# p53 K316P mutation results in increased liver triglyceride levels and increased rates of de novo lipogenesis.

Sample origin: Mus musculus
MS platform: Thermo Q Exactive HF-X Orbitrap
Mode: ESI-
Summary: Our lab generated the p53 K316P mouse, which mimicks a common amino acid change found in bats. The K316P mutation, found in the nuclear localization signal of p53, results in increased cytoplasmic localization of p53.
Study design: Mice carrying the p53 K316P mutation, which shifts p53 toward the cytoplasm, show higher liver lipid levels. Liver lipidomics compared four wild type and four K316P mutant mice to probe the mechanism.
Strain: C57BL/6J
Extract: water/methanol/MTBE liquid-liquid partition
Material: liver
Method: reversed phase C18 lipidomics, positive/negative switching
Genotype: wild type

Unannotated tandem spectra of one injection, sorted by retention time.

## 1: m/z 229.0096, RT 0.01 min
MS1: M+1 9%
m_z = [229.0092];
rel = [1.00];

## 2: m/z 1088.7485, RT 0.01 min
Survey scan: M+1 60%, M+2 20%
m_z = [101.8611,121.1376,143.1183,155.0824,197.1292,205.8749,429.1050,912.6433,1016.8362];
rel = [0.35,0.30,0.48,0.49,1.00,0.35,0.37,0.38,0.38];

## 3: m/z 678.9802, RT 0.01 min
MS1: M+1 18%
m_z = [60.9919,63.9064,116.9187,166.9922];
rel = [0.52,0.19,0.16,1.00];

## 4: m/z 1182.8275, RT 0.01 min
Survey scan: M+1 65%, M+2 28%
m_z = [99.0928,131.1019,156.9942,197.1302,225.9836,682.3699,772.0525,806.9833];
rel = [0.79,0.69,0.68,0.75,0.73,0.77,1.00,0.76];

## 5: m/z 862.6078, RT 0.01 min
m_z = [60.9844,60.9873,116.9242,213.0147,331.2321,365.2829,408.8289];
rel = [0.52,0.98,0.50,1.00,0.48,0.47,0.42];

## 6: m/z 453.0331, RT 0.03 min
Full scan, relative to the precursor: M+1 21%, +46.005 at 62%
m_z = [67.9487,143.0102,156.1518,177.1211,204.1197,213.0138,239.0092,453.0347];
rel = [0.12,0.30,0.14,0.14,0.12,0.69,0.14,1.00];

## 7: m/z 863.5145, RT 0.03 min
m_z = [60.9885,105.9347,133.8308,175.0654,213.0129,297.9912];
rel = [1.00,0.41,0.37,0.37,0.65,0.45];

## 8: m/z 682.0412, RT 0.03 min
m_z = [143.0105,179.9497,213.0135,217.0569,383.2056,453.0317,619.2813,623.6068];
rel = [0.27,0.28,0.36,1.00,0.27,0.84,0.28,0.30];

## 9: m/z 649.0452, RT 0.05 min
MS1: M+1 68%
m_z = [217.9362,327.3347,435.0233,649.0508];
rel = [0.37,0.12,0.18,1.00];

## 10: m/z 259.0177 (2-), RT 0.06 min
m_z = [65.4674,86.5682,143.0110,145.2497,163.0174,165.3603,176.3955,211.0157,213.0144,217.9233,221.8411,239.0107,257.0028,259.0178];
rel = [0.01,0.01,0.10,0.01,0.03,0.01,0.01,0.02,0.29,0.05,0.03,0.06,0.02,1.00];

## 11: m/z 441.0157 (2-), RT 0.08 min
m_z = [50.3077,53.3050,59.5892,60.9047,68.7802,73.6605,96.9596,107.5222,161.7224,178.0457,215.1028,215.1277,381.8648,441.0163];
rel = [0.06,0.07,0.07,0.15,0.08,0.06,0.08,0.07,0.07,0.08,0.16,0.48,0.07,1.00];

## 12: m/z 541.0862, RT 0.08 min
m_z = [60.9002,60.9033,161.1104,190.8380,213.0135,215.1098,485.2585,497.0938,520.7640];
rel = [0.12,0.26,0.14,0.12,0.65,1.00,0.11,0.65,0.12];

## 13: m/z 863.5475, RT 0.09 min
m_z = [60.9855,128.1207,213.0145,302.1923,413.4205,441.0625,506.7669,678.2510];
rel = [0.86,0.37,1.00,0.69,0.36,0.36,0.41,0.43];

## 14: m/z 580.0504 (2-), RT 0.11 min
m_z = [60.1507,60.7037,84.9153,168.7522,217.1680,217.1918,235.7908,306.5841,312.4330,333.5544,367.0355,369.6013,532.6153,580.0504];
rel = [0.07,0.10,0.06,0.06,0.13,0.11,0.06,0.06,0.07,0.06,0.08,0.06,0.06,1.00];

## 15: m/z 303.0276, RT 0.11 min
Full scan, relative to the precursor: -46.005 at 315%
m_z = [50.0213,126.1621,128.8381,181.9580,216.9892,217.1695,226.2064,257.0213,282.9817];
rel = [0.15,0.13,0.12,0.14,0.22,0.60,0.14,1.00,0.16];

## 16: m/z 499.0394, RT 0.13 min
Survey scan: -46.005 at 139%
m_z = [51.9245,129.9442,134.0808,197.8800,282.1148,453.0340,460.3318];
rel = [0.22,0.23,0.28,0.27,0.27,1.00,0.23];

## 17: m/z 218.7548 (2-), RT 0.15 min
m_z = [50.7170,60.6380,73.9586,102.2468,132.9891,170.9892,198.9818];
rel = [0.33,0.41,0.33,0.35,0.42,0.37,1.00];

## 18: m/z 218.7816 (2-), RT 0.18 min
m_z = [53.1479,60.6374,74.7552,89.7874,93.4963,102.6821,104.4463,121.7777,170.9873,178.9926,185.1163,198.9818,198.9999,207.2483];
rel = [0.28,0.29,0.25,0.26,0.25,0.25,0.26,0.31,0.34,0.39,0.27,1.00,0.45,0.30];

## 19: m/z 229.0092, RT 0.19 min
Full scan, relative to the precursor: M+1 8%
m_z = [229.0091];
rel = [1.00];

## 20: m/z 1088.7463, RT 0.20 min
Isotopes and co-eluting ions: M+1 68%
m_z = [80.0792,143.1179,155.0817,197.1293,210.7816,256.2022,510.7251,571.1849,619.2139,907.3492,908.8672];
rel = [0.39,0.62,0.79,1.00,0.44,0.48,0.39,0.43,0.49,0.50,0.52];

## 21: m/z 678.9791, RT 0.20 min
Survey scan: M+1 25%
m_z = [60.9915,89.0732,166.9918,302.1890,419.4802,448.2397,457.0844,520.0303];
rel = [0.48,0.21,1.00,0.50,0.20,0.26,0.19,0.24];

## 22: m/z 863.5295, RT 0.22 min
m_z = [162.1332,213.0136,498.7202,711.4877];
rel = [0.41,1.00,0.39,0.46];

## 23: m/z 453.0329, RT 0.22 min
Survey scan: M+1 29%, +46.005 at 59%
m_z = [93.9430,98.9457,143.0104,156.9378,207.1978,213.0143,347.6554,453.0336];
rel = [0.09,0.09,0.29,0.12,0.09,0.43,0.11,1.00];

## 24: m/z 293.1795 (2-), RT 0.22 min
m_z = [96.9590,118.3079,134.7181,174.5953,193.1590,217.3173,229.0290,242.9865,270.2338,293.1794,302.1912];
rel = [0.52,0.02,0.02,0.02,0.02,0.02,0.03,0.02,0.02,1.00,0.04];

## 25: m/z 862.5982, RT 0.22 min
m_z = [60.9848,207.1633,213.0137,302.1935,440.1400];
rel = [0.86,0.43,1.00,0.80,0.41];

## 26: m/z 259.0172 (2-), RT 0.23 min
m_z = [60.7093,61.3436,102.9480,112.9850,143.0108,146.9051,154.3702,163.0160,192.9891,211.0158,213.0140,217.0600,239.0127,259.0173];
rel = [0.02,0.01,0.01,0.02,0.10,0.01,0.01,0.02,0.02,0.03,0.28,0.06,0.07,1.00];

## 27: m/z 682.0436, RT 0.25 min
m_z = [88.0890,114.0905,150.9174,213.0128,302.1942,352.7649,362.1826,453.0334,682.0349];
rel = [0.37,0.29,0.35,0.39,0.40,0.35,0.40,1.00,0.58];

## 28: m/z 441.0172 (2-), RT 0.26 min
m_z = [53.0682,54.4054,55.4854,60.8118,118.9305,120.5084,159.0898,186.8981,215.6820,215.7088,239.3978,441.0156];
rel = [0.06,0.06,0.07,0.07,0.06,0.07,0.07,0.07,0.21,0.22,0.06,1.00];

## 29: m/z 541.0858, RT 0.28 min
m_z = [60.9878,107.0106,195.0237,213.0142,215.0875,215.1210,497.0936];
rel = [0.24,0.16,0.20,0.80,0.23,0.53,1.00];

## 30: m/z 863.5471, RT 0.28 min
m_z = [60.9887,213.0139,502.1370,599.0626];
rel = [0.60,1.00,0.27,0.30];
